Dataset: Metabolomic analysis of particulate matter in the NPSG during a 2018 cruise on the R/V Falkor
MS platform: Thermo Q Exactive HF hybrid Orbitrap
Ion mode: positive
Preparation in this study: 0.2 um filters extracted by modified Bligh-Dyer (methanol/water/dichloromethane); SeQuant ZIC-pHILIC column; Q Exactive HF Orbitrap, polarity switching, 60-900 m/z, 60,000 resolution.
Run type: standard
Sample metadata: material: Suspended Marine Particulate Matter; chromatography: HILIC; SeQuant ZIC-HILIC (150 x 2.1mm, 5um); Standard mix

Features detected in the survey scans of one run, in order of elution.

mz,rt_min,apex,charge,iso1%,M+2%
127.112,2.67,3.6e4,-,-,-
287.061,2.68,1.1e5,-,-,-
205.035,2.68,8.6e4,-,-,-
233.059,2.68,5.8e4,-,-,-
360.238,2.68,4.5e4,-,-,-
119.069,2.68,4.3e4,-,-,-
376.197,2.68,4.1e4,-,-,-
83.050,2.68,4.1e4,-,-,-
175.112,2.68,3.8e4,-,-,-
236.916,2.68,3.5e4,-,-,-
143.070,2.68,3.3e4,-,-,-
301.126,2.68,3.3e4,-,-,-
243.159,2.68,3.2e4,-,-,-
413.987,2.70,4.4e4,-,-,-
170.093,2.70,4.4e4,-,-,-
149.133,2.70,3.7e4,-,-,-
143.107,2.70,3.1e4,-,-,-
251.164,2.71,3.8e4,-,-,-
385.184,2.71,3.8e4,-,-,-
102.055,2.73,5.7e4,-,-,-
284.295,2.73,5.2e4,-,-,-
95.049,2.74,6.7e4,-,-,-
390.248,2.74,4.1e4,-,-,-
396.223,2.74,3.6e4,-,-,-
444.867,2.76,3.7e4,-,-,-
96.045,2.78,4.0e4,-,-,-
312.910,2.78,3.7e4,-,-,-
89.060,2.81,4.5e4,-,-,-
228.131,2.81,3.7e4,-,-,-
340.348,2.82,3.4e4,-,-,-
255.065,2.85,5.8e4,-,-,-
161.132,2.85,3.2e4,-,-,-
128.107,2.85,3.2e4,-,-,-
96.056,2.87,5.2e4,-,-,-
136.022,2.87,4.3e4,-,-,-
105.074,2.87,3.2e4,-,-,-
112.062,2.88,4.4e4,-,-,-
214.144,2.88,4.3e4,-,-,-
167.143,2.88,4.1e4,-,-,-
195.006,2.88,4.1e4,-,-,-
192.138,2.88,3.9e4,-,-,-
187.945,2.88,3.8e4,-,-,-
138.102,2.90,5.0e4,-,-,-
225.123,2.90,3.8e4,-,-,-
153.074,2.90,3.8e4,-,-,-
152.128,2.90,3.5e4,-,-,-
168.946,2.91,5.4e4,-,-,-
434.239,2.91,4.5e4,-,-,-
295.190,2.91,4.0e4,-,-,-
149.060,2.91,3.9e4,-,-,-
153.127,2.91,3.9e4,-,-,-
259.118,2.91,3.8e4,-,-,-
119.069,2.91,3.6e4,-,-,-
330.191,2.91,3.3e4,-,-,-
149.133,2.93,3.9e4,-,-,-
385.184,2.93,3.9e4,-,-,-
183.113,2.93,3.7e4,-,-,-
216.086,2.93,3.5e4,-,-,-
183.161,2.93,3.4e4,-,-,-
224.128,2.94,3.8e4,-,-,-
137.107,2.96,4.6e4,-,-,-
390.249,2.96,4.3e4,-,-,-
378.249,2.99,4.1e4,-,-,-
142.123,3.02,3.4e4,-,-,-
241.003,3.04,6.2e4,-,-,-
138.102,3.04,5.0e4,-,-,-
207.124,3.04,4.7e4,-,-,-
101.026,3.04,4.3e4,-,-,-
369.189,3.04,3.8e4,-,-,-
177.091,3.05,5.8e4,-,-,-
284.295,3.05,5.5e4,-,-,-
335.189,3.05,5.2e4,-,-,-
129.066,3.05,4.8e4,-,-,-
160.097,3.05,4.3e4,-,-,-
119.090,3.05,3.6e4,-,-,-
116.118,3.07,1.2e5,-,-,-
185.154,3.07,4.8e4,-,-,-
346.186,3.07,4.5e4,-,-,-
232.119,3.07,4.1e4,-,-,-
226.108,3.07,3.9e4,-,-,-
253.180,3.08,4.8e4,-,-,-
259.118,3.08,3.9e4,-,-,-
337.205,3.08,3.8e4,-,-,-
330.191,3.08,3.0e4,-,-,-
325.201,3.10,4.9e4,-,-,-
189.113,3.10,4.4e4,-,-,-
334.022,3.10,4.4e4,-,-,-
264.180,3.10,3.9e4,-,-,-
101.079,3.10,3.9e4,-,-,-
167.118,3.10,3.7e4,-,-,-
177.114,3.10,3.6e4,-,-,-
297.049,3.11,3.7e4,-,-,-
289.164,3.11,3.6e4,-,-,-
95.050,3.13,7.4e4,-,-,-
228.131,3.13,4.3e4,-,-,-
143.107,3.13,3.5e4,-,-,-
114.066,3.13,3.5e4,-,-,-
187.945,3.13,3.4e4,-,-,-
147.085,3.14,7.4e4,-,-,-
71.050,3.16,5.2e4,-,-,-
279.159,3.16,3.4e4,-,-,-
84.045,3.17,7.1e4,-,-,-
128.107,3.17,3.2e4,-,-,-
128.071,3.19,8.9e4,-,-,-
122.970,3.19,4.1e4,-,-,-
101.108,3.20,4.6e4,-,-,-
224.128,3.20,4.5e4,-,-,-
117.091,3.20,4.3e4,-,-,-
140.004,3.22,4.3e4,-,-,-
194.886,3.25,9.7e4,-,-,-
158.045,3.25,8.0e4,-,-,-
250.104,3.25,6.1e4,-,-,-
312.910,3.25,5.9e4,-,-,-
107.050,3.25,3.6e4,-,-,-
102.067,3.27,9.6e4,-,-,-
165.008,3.27,7.4e4,-,-,-
190.045,3.27,7.1e4,-,-,-
456.884,3.27,7.0e4,-,-,-
187.004,3.27,6.3e4,-,-,-
152.948,3.27,5.0e4,-,-,-
192.888,3.28,1.1e5,-,-,-
123.965,3.28,6.7e4,-,-,-
249.070,3.28,4.4e4,-,-,-
414.989,3.28,4.4e4,-,-,-
212.053,3.28,4.3e4,-,-,-
197.008,3.28,4.3e4,-,-,-
191.107,3.28,4.2e4,-,-,-
162.103,3.28,3.9e4,-,-,-
370.963,3.30,7.5e4,-,-,-
458.883,3.30,7.1e4,-,-,-
396.037,3.30,6.3e4,-,-,-
145.979,3.30,6.2e4,-,-,-
397.973,3.30,5.1e4,-,-,-
446.865,3.30,5.0e4,-,-,-
162.009,3.30,4.8e4,-,-,-
188.942,3.30,4.7e4,-,-,-
424.254,3.30,4.5e4,-,-,-
221.117,3.30,4.3e4,-,-,-
172.133,3.30,3.7e4,-,-,-
95.049,3.31,7.1e4,-,-,-
130.967,3.31,5.6e4,-,-,-
96.045,3.31,4.1e4,-,-,-
185.154,3.33,4.9e4,-,-,-
295.190,3.33,4.6e4,-,-,-
311.147,3.36,6.0e4,-,-,-
183.113,3.36,4.4e4,-,-,-
325.201,3.36,4.2e4,-,-,-
413.987,3.37,8.1e4,-,-,-
410.239,3.37,6.1e4,-,-,-
286.165,3.37,4.9e4,-,-,-
220.118,3.37,4.4e4,-,-,-
207.138,3.37,4.1e4,-,-,-
112.040,3.37,4.1e4,-,-,-
228.159,3.37,4.1e4,-,-,-
149.060,3.39,4.8e4,-,-,-
95.049,3.40,6.6e4,-,-,-
192.138,3.42,3.7e4,-,-,-
259.117,3.43,4.1e4,-,-,-
394.244,3.45,7.7e4,-,-,-
95.049,3.45,6.7e4,-,-,-
143.070,3.45,5.3e4,-,-,-
300.181,3.45,3.9e4,-,-,-
152.128,3.47,4.8e4,-,-,-
101.026,3.47,3.7e4,-,-,-
134.071,3.47,3.7e4,-,-,-
142.123,3.50,4.1e4,-,-,-
289.164,3.51,5.5e4,-,-,-
376.197,3.51,5.1e4,-,-,-
119.069,3.51,4.8e4,-,-,-
165.102,3.51,3.6e4,-,-,-
313.143,3.53,4.8e4,-,-,-
256.154,3.53,4.1e4,-,-,-
193.134,3.54,4.7e4,-,-,-
221.117,3.56,5.3e4,-,-,-
136.022,3.56,5.0e4,-,-,-
244.191,3.56,5.0e4,-,-,-
396.223,3.56,4.6e4,-,-,-
274.274,3.57,8.4e4,-,-,-
396.037,3.57,7.0e4,-,-,-
253.105,3.57,6.5e4,-,-,-
214.144,3.57,6.0e4,-,-,-
113.096,3.57,5.6e4,-,-,-
228.159,3.57,5.3e4,-,-,-
424.254,3.57,4.8e4,-,-,-
360.238,3.57,4.8e4,-,-,-
284.149,3.57,4.7e4,-,-,-
83.050,3.57,4.6e4,-,-,-
207.138,3.57,4.4e4,-,-,-
404.264,3.57,3.8e4,-,-,-
139.050,3.59,6.2e4,-,-,-
434.238,3.59,4.7e4,-,-,-
266.223,3.60,1.1e5,-,-,-
269.138,3.60,1.0e5,-,-,-
138.103,3.60,9.7e4,-,-,-
154.098,3.60,9.6e4,-,-,-
88.051,3.60,8.1e4,-,-,-
188.942,3.60,8.0e4,-,-,-
181.108,3.60,7.9e4,-,-,-
258.134,3.60,7.7e4,-,-,-
292.139,3.60,6.6e4,-,-,-
327.179,3.60,6.4e4,-,-,-
207.124,3.60,6.0e4,-,-,-
202.108,3.60,6.0e4,-,-,-
125.090,3.60,5.9e4,-,-,-
137.107,3.60,5.7e4,-,-,-
187.945,3.60,5.5e4,-,-,-
220.118,3.60,5.4e4,-,-,-
183.113,3.60,5.4e4,-,-,-
330.191,3.60,5.4e4,-,-,-
117.102,3.60,5.4e4,-,-,-
297.132,3.60,5.1e4,-,-,-
369.189,3.60,4.7e4,-,-,-
153.074,3.60,4.7e4,-,-,-
299.185,3.60,4.7e4,-,-,-
193.108,3.60,4.6e4,-,-,-
192.102,3.60,4.5e4,-,-,-
150.077,3.60,4.3e4,-,-,-
165.063,3.60,4.2e4,-,-,-
315.301,3.62,5.5e4,-,-,-
273.170,3.62,5.2e4,-,-,-
272.149,3.63,5.2e4,-,-,-
390.249,3.63,5.2e4,-,-,-
325.164,3.63,4.6e4,-,-,-
137.060,3.63,4.2e4,-,-,-
273.133,3.65,8.6e4,-,-,-
420.259,3.65,7.5e4,-,-,-
179.143,3.65,6.2e4,-,-,-
228.131,3.65,5.5e4,-,-,-
318.155,3.65,5.2e4,-,-,-
450.270,3.65,4.8e4,-,-,-
264.181,3.65,4.6e4,-,-,-
198.113,3.65,4.3e4,-,-,-
229.107,3.66,7.5e4,-,-,-
278.211,3.66,6.0e4,-,-,-
215.164,3.68,1.0e5,-,-,-
118.123,3.68,7.6e4,-,-,-
311.185,3.68,7.0e4,-,-,-
341.196,3.68,6.9e4,-,-,-
357.190,3.68,6.0e4,-,-,-
438.270,3.68,5.2e4,-,-,-
95.546,3.68,5.2e4,-,-,-
185.154,3.68,5.0e4,-,-,-
331.175,3.68,4.4e4,-,-,-
128.107,3.68,4.2e4,-,-,-
329.196,3.69,5.9e4,-,-,-
198.149,3.69,5.9e4,-,-,-
207.138,3.69,5.7e4,-,-,-
153.127,3.69,5.2e4,-,-,-
89.060,3.69,4.2e4,-,-,-
192.889,3.69,4.1e4,-,-,-
71.050,3.71,5.2e4,-,-,-
422.238,3.72,5.8e4,-,-,-
136.076,3.72,5.1e4,-,-,-
97.040,3.72,4.8e4,-,-,-
126.092,3.72,4.1e4,-,-,-
172.060,3.74,6.5e4,-,-,-
290.269,3.74,5.1e4,-,-,-
119.090,3.74,4.3e4,-,-,-
313.143,3.75,6.4e4,-,-,-
85.065,3.75,6.2e4,-,-,-
334.022,3.75,5.7e4,-,-,-
232.415,3.75,4.8e4,-,-,-
101.108,3.75,4.4e4,-,-,-
284.149,3.75,4.2e4,-,-,-
103.051,3.77,1.0e5,-,-,-
223.133,3.77,8.7e4,-,-,-
313.163,3.77,7.7e4,-,-,-
130.967,3.77,4.5e4,-,-,-
165.102,3.77,4.1e4,-,-,-
209.117,3.78,1.0e5,-,-,-
251.128,3.78,7.2e4,-,-,-
88.051,3.78,6.2e4,-,-,-
111.039,3.78,6.2e4,-,-,-
310.186,3.78,5.9e4,-,-,-
149.133,3.78,5.8e4,-,-,-
240.124,3.78,4.4e4,-,-,-
173.117,3.78,4.1e4,-,-,-
312.910,3.78,3.5e4,-,-,-
233.070,3.80,1.1e5,-,-,-
221.117,3.80,7.2e4,-,-,-
226.144,3.80,6.8e4,-,-,-
243.207,3.80,6.6e4,-,-,-
244.191,3.80,6.2e4,-,-,-
231.893,3.80,5.8e4,-,-,-
172.133,3.80,5.6e4,-,-,-
237.987,3.80,5.1e4,-,-,-
244.118,3.80,4.6e4,-,-,-
199.181,3.80,4.5e4,-,-,-
95.049,3.81,8.5e4,-,-,-
196.097,3.81,5.0e4,-,-,-
348.238,3.81,3.9e4,-,-,-
223.987,3.81,3.7e4,-,-,-
332.170,3.83,6.6e4,-,-,-
214.144,3.83,6.3e4,-,-,-
167.143,3.83,5.7e4,-,-,-
192.138,3.83,5.0e4,-,-,-
317.159,3.83,4.7e4,-,-,-
88.040,3.83,3.8e4,-,-,-
85.077,3.84,1.0e5,-,-,-
137.082,3.84,7.5e4,-,-,-
115.087,3.84,7.2e4,-,-,-
122.970,3.84,6.3e4,-,-,-
267.121,3.84,6.1e4,-,-,-
376.197,3.84,6.1e4,-,-,-
183.161,3.84,5.9e4,-,-,-
193.108,3.84,5.6e4,-,-,-
134.071,3.84,5.2e4,-,-,-
315.301,3.87,6.4e4,-,-,-
331.175,3.87,6.3e4,-,-,-
216.086,3.87,6.3e4,-,-,-
105.045,3.87,6.3e4,-,-,-
275.149,3.87,6.1e4,-,-,-
327.142,3.87,5.8e4,-,-,-
232.415,3.87,5.4e4,-,-,-
438.270,3.87,5.0e4,-,-,-
95.050,3.89,8.9e4,-,-,-
297.170,3.89,6.3e4,-,-,-
284.927,3.89,5.6e4,-,-,-
143.070,3.89,5.1e4,-,-,-
127.112,3.89,5.0e4,-,-,-
313.044,3.90,1.0e5,-,-,-
183.138,3.90,5.8e4,-,-,-
105.045,3.90,5.8e4,-,-,-
129.066,3.90,5.8e4,-,-,-
228.131,3.90,5.2e4,-,-,-
370.963,3.90,5.2e4,-,-,-
304.212,3.90,5.1e4,-,-,-
330.191,3.90,4.7e4,-,-,-
83.050,3.90,4.6e4,-,-,-
214.108,3.90,4.4e4,-,-,-
255.123,3.92,1.1e5,-,-,-
203.103,3.92,8.4e4,-,-,-
418.243,3.92,7.2e4,-,-,-
177.091,3.92,5.5e4,-,-,-
167.118,3.92,5.2e4,-,-,-
153.127,3.92,4.9e4,-,-,-
114.066,3.92,4.8e4,-,-,-
107.050,3.92,4.6e4,-,-,-
334.022,3.92,4.6e4,-,-,-
191.107,3.93,6.3e4,-,-,-
96.081,3.93,4.7e4,-,-,-
177.113,3.95,4.4e4,-,-,-
223.987,3.95,3.7e4,-,-,-
151.123,3.96,9.7e4,-,-,-
207.102,3.96,7.3e4,-,-,-
316.212,3.96,5.8e4,-,-,-
113.096,3.96,4.6e4,-,-,-
117.102,3.96,4.6e4,-,-,-
239.128,3.98,1.1e5,-,-,-
271.154,3.98,1.1e5,-,-,-
251.985,3.98,8.7e4,-,-,-
209.154,3.98,8.0e4,-,-,-
197.154,3.98,7.9e4,-,-,-
245.139,3.98,7.6e4,-,-,-
256.264,3.98,6.9e4,-,-,-
163.075,3.98,6.8e4,-,-,-
337.205,3.98,5.9e4,-,-,-
137.107,3.98,5.2e4,-,-,-
192.102,3.98,4.8e4,-,-,-
137.071,3.98,4.5e4,-,-,-
268.154,3.98,3.4e4,-,-,-
253.143,3.99,1.0e5,-,-,-
93.041,3.99,8.4e4,-,-,-
382.244,3.99,8.4e4,-,-,-
261.133,3.99,7.0e4,-,-,-
341.158,3.99,6.3e4,-,-,-
125.090,3.99,6.1e4,-,-,-
273.170,3.99,4.7e4,-,-,-
318.154,3.99,4.5e4,-,-,-
126.103,3.99,4.5e4,-,-,-
255.159,4.01,1.1e5,-,-,-
138.102,4.01,5.7e4,-,-,-
390.249,4.01,5.3e4,-,-,-
165.062,4.01,5.1e4,-,-,-
188.941,4.01,4.6e4,-,-,-
283.154,4.02,9.7e4,-,-,-
436.254,4.02,7.7e4,-,-,-
284.295,4.02,7.6e4,-,-,-
222.149,4.02,7.2e4,-,-,-
216.124,4.02,6.2e4,-,-,-
327.142,4.02,5.9e4,-,-,-
378.249,4.02,5.5e4,-,-,-
106.066,4.02,5.4e4,-,-,-
272.186,4.02,4.9e4,-,-,-
286.165,4.02,4.8e4,-,-,-
300.180,4.02,4.1e4,-,-,-
285.170,4.04,9.6e4,-,-,-
301.165,4.04,9.5e4,-,-,-
368.228,4.04,9.1e4,-,-,-
242.139,4.04,7.1e4,-,-,-
226.107,4.04,7.0e4,-,-,-
374.217,4.04,6.8e4,-,-,-
225.149,4.04,6.0e4,-,-,-
434.238,4.04,5.6e4,-,-,-
202.108,4.04,5.6e4,-,-,-
126.078,4.04,5.4e4,-,-,-
424.254,4.04,5.2e4,-,-,-
120.102,4.04,4.9e4,-,-,-
152.128,4.04,4.8e4,-,-,-
122.970,4.04,4.6e4,-,-,-
